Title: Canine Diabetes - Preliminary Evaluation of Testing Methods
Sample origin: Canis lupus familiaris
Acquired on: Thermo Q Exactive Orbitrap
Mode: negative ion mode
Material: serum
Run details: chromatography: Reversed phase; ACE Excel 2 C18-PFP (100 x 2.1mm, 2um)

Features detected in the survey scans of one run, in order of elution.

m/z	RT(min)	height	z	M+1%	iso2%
220.147	15.44	5.4e4	-	-	-
896.562	15.44	3.8e4	-	-	-
99.925	15.45	3.0e5	-	-	-
277.217	15.45	7.8e4	-	-	-
377.142	15.45	4.7e4	-	-	-
838.563	15.45	3.4e4	-	-	-
117.060	15.47	7.5e4	-	-	-
116.796	15.48	7.0e4	-	-	-
98.939	15.49	2.0e5	-	-	-
159.067	15.51	6.0e4	-	-	-
186.078	15.51	5.4e4	-	-	-
254.852	15.51	4.8e4	-	-	-
134.072	15.51	3.7e4	-	-	-
175.062	15.51	3.5e4	-	-	-
200.859	15.52	4.5e4	-	-	-
112.999	15.55	8.0e4	-	-	-
899.495	15.55	5.4e4	-	-	-
214.859	15.56	1.2e5	-	-	-
874.490	15.57	1.7e5	-	-	-
116.895	15.64	1.6e5	-	-	-
104.025	15.66	7.5e4	-	-	-
82.029	15.66	3.9e4	-	-	-
313.078	15.67	2.8e5	1	20	12
240.060	15.67	9.0e4	-	-	-
581.140	15.67	7.4e4	1	51	44
223.028	15.67	7.2e4	-	-	-
241.056	15.67	6.1e4	-	-	-
91.022	15.67	3.5e4	-	-	-
303.233	15.69	3.4e4	-	-	-
99.925	15.70	2.9e5	-	-	-
98.939	15.71	2.0e5	-	-	-
223.798	15.71	3.5e4	-	-	-
110.036	15.73	2.3e5	-	-	-
124.052	15.73	1.4e5	-	-	-
133.052	15.73	1.3e5	-	-	-
121.052	15.73	1.1e5	-	-	-
90.009	15.73	1.1e5	-	-	-
104.025	15.73	9.8e4	-	-	-
205.966	15.73	9.7e4	-	-	-
123.056	15.73	9.3e4	-	-	-
134.072	15.73	6.6e4	-	-	-
138.067	15.73	5.8e4	-	-	-
80.025	15.73	3.6e4	-	-	-
109.041	15.74	3.8e5	1	5	-
145.052	15.74	3.5e5	1	7	-
130.041	15.74	2.6e5	1	10	6
122.036	15.74	1.9e5	-	-	-
136.051	15.74	1.8e5	-	-	-
163.062	15.74	1.7e5	-	-	-
132.057	15.74	1.6e5	-	-	-
157.052	15.74	1.6e5	-	-	-
118.041	15.74	1.3e5	-	-	-
134.036	15.74	1.3e5	-	-	-
148.052	15.74	1.1e5	-	-	-
107.025	15.74	1.0e5	-	-	-
171.067	15.74	1.0e5	-	-	-
159.067	15.74	9.2e4	-	-	-
147.067	15.74	7.2e4	-	-	-
186.078	15.74	6.8e4	-	-	-
175.062	15.74	6.7e4	-	-	-
155.036	15.74	6.1e4	-	-	-
150.067	15.74	6.0e4	-	-	-
158.047	15.74	5.4e4	-	-	-
173.083	15.74	4.5e4	-	-	-
144.057	15.74	4.3e4	-	-	-
395.220	15.74	3.8e4	-	-	-
173.047	15.74	3.6e4	-	-	-
187.062	15.74	3.6e4	-	-	-
140.047	15.74	3.4e4	-	-	-
131.036	15.75	3.4e5	1	5	-
733.550	15.75	2.2e5	1	48	-
120.020	15.75	5.6e4	-	-	-
172.063	15.75	5.6e4	-	-	-
184.063	15.75	5.5e4	-	-	-
125.036	15.75	4.3e4	-	-	-
189.078	15.75	4.2e4	-	-	-
202.073	15.75	4.1e4	-	-	-
190.073	15.75	4.0e4	-	-	-
170.047	15.75	3.9e4	-	-	-
210.078	15.75	3.7e4	-	-	-
264.859	15.75	3.4e4	-	-	-
801.546	15.77	6.0e4	-	-	-
805.482	15.78	3.9e4	1	65	-
99.925	15.79	3.0e5	-	-	-
375.132	15.79	7.6e4	-	-	-
327.127	15.79	4.2e4	-	-	-
121.041	15.79	3.8e4	-	-	-
318.779	15.85	4.5e4	-	-	-
217.854	15.86	2.4e5	-	-	-
824.545	15.88	2.1e5	-	-	-
99.925	15.89	2.9e5	-	-	-
833.609	15.89	8.6e4	1	33	-
117.060	15.90	8.2e4	-	-	-
403.142	15.92	5.2e4	-	-	-
116.799	15.92	3.4e4	-	-	-
401.148	15.93	1.6e5	-	-	-
253.217	15.93	1.5e5	1	19	-
353.142	15.93	1.5e5	1	28	-
116.795	15.93	7.3e4	-	-	-
149.047	15.93	7.2e4	-	-	-
186.078	15.93	6.3e4	-	-	-
175.062	15.93	5.7e4	-	-	-
198.078	15.93	4.8e4	-	-	-
205.937	15.93	4.5e4	-	-	-
191.057	15.93	4.1e4	-	-	-
194.973	15.93	3.9e4	-	-	-
119.025	15.93	3.7e4	-	-	-
162.067	15.93	3.6e4	-	-	-
202.073	15.93	3.6e4	-	-	-
382.145	15.93	3.6e4	-	-	-
473.079	15.93	3.5e4	-	-	-
256.846	15.97	3.7e5	-	-	-
371.220	15.97	1.2e5	-	-	-
451.163	15.97	8.6e4	-	-	-
349.238	15.97	4.6e4	-	-	-
903.522	15.97	3.6e4	-	-	-
284.841	15.98	3.9e4	-	-	-
825.548	16.00	1.1e5	-	-	-
177.078	16.01	3.7e4	-	-	-
164.047	16.01	3.5e4	-	-	-
133.041	16.02	3.5e4	-	-	-
883.626	16.02	3.5e4	-	-	-
119.933	16.08	5.6e4	-	-	-
92.025	16.09	3.1e5	-	-	-
174.864	16.09	1.1e5	1	8	-
329.249	16.12	1.2e5	-	-	-
117.060	16.12	7.0e4	-	-	-
328.904	16.15	5.3e4	-	-	-
176.859	16.15	4.3e4	-	-	-
117.061	16.19	7.8e4	-	-	-
320.891	16.19	3.5e4	-	-	-
736.493	16.20	3.6e4	1	62	-
137.892	16.22	1.5e5	-	-	-
119.924	16.22	9.9e4	-	-	-
91.030	16.22	9.3e4	-	-	-
90.009	16.22	9.1e4	-	-	-
408.161	16.22	3.9e4	-	-	-
377.163	16.22	3.7e4	-	-	-
238.913	16.22	3.5e4	-	-	-
137.967	16.22	3.5e4	-	-	-
135.895	16.23	4.7e5	-	-	-
118.924	16.23	3.6e5	-	-	-
162.931	16.23	3.1e5	-	-	-
194.906	16.23	2.9e5	-	-	-
427.163	16.23	2.6e5	1	19	36
102.932	16.23	2.5e5	-	-	-
98.939	16.23	2.4e5	-	-	-
132.900	16.23	2.0e5	-	-	-
161.935	16.23	1.7e5	1	5	25
347.220	16.23	1.4e5	-	-	-
325.238	16.23	1.2e5	1	22	-
199.851	16.23	1.1e5	-	-	-
398.132	16.23	8.6e4	-	-	-
185.916	16.23	8.2e4	-	-	-
661.398	16.23	7.2e4	1	35	-
533.182	16.23	6.4e4	-	-	-
113.926	16.23	5.7e4	-	-	-
196.902	16.23	5.7e4	-	-	-
415.208	16.23	5.2e4	-	-	-
499.094	16.23	4.4e4	-	-	-
495.151	16.23	3.5e4	-	-	-
99.925	16.24	3.1e5	-	-	-
82.954	16.24	5.0e4	-	-	-
257.846	16.25	9.5e4	-	-	-
117.060	16.25	6.0e4	-	-	-
473.282	16.25	3.6e4	-	-	-
95.025	16.27	4.6e4	-	-	-
83.025	16.28	4.7e5	-	-	-
90.009	16.28	8.2e4	-	-	-
104.025	16.28	6.9e4	-	-	-
763.562	16.28	3.5e4	1	51	-
107.036	16.29	4.2e5	-	-	-
125.900	16.29	8.3e4	-	-	-
182.921	16.29	5.6e4	-	-	-
134.072	16.29	4.6e4	-	-	-
150.067	16.31	4.3e4	-	-	-
383.189	16.32	2.4e5	1	29	5
283.264	16.32	1.5e5	1	25	-
705.331	16.32	1.3e5	1	57	21
108.020	16.32	9.0e4	-	-	-
252.903	16.32	7.8e4	-	-	-
673.394	16.32	7.7e4	1	41	-
186.078	16.32	6.7e4	-	-	-
147.067	16.32	5.6e4	-	-	-
402.163	16.32	3.4e4	-	-	-
99.925	16.33	3.0e5	-	-	-
431.195	16.33	1.6e5	1	27	47
123.902	16.33	1.3e5	-	-	-
171.067	16.33	7.2e4	-	-	-
172.063	16.33	6.2e4	-	-	-
175.062	16.33	4.7e4	-	-	-
111.020	16.33	3.5e4	-	-	-
503.126	16.35	4.5e4	-	-	-
872.549	16.38	3.9e4	-	-	-
299.259	16.38	3.5e4	-	-	-
121.040	16.39	3.4e4	-	-	-
203.939	16.47	9.3e4	-	-	-
205.937	16.47	6.7e4	-	-	-
138.067	16.47	4.6e4	-	-	-
223.798	16.47	4.0e4	-	-	-
